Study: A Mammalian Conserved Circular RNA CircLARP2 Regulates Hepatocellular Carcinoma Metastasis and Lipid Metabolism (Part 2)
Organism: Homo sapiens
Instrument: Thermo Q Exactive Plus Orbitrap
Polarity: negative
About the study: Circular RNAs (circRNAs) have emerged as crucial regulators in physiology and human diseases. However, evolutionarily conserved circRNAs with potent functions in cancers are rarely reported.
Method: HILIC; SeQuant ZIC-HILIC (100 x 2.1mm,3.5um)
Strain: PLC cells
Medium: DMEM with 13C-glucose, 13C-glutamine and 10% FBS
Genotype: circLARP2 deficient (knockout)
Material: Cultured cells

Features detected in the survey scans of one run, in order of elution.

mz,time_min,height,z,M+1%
380.166,6.79,1.5e5,-,-
535.107,6.79,1.5e5,-,-
429.179,6.80,9.5e5,1,26
423.327,6.80,8.1e5,1,31
426.171,6.80,5.9e5,-,-
400.147,6.80,4.6e5,1,23
497.167,6.80,3.9e5,-,-
665.430,6.80,3.5e5,1,34
132.942,6.80,2.9e5,-,-
721.461,6.80,2.3e5,1,47
789.449,6.80,2.0e5,1,40
118.899,6.80,1.8e5,-,-
391.288,6.80,1.7e5,-,-
495.166,6.80,1.6e5,1,20
389.201,6.80,1.6e5,-,-
653.474,6.80,2.5e5,1,49
357.280,6.81,5.1e5,1,29
621.186,6.81,4.2e5,1,25
359.286,6.81,3.4e5,1,24
554.202,6.81,2.0e5,-,-
469.340,6.81,1.9e5,-,-
258.900,6.81,1.6e5,-,-
565.154,6.82,2.6e5,-,-
689.173,6.82,3.0e5,-,-
633.142,6.82,2.4e5,1,28
757.161,6.82,1.6e5,-,-
174.956,6.85,5.1e5,-,-
102.933,6.85,2.7e5,-,-
102.949,6.85,1.8e5,-,-
102.957,6.86,6.3e5,-,-
447.333,6.86,4.4e5,-,-
242.943,6.86,1.7e5,-,-
318.875,6.87,2.8e5,-,-
550.825,6.87,1.7e5,-,-
454.849,6.87,1.5e5,-,-
190.928,6.88,9.8e5,-,-
414.849,6.88,2.3e5,-,-
395.274,6.88,1.9e5,-,-
148.939,6.88,1.9e5,-,-
403.306,6.89,7.7e5,1,20
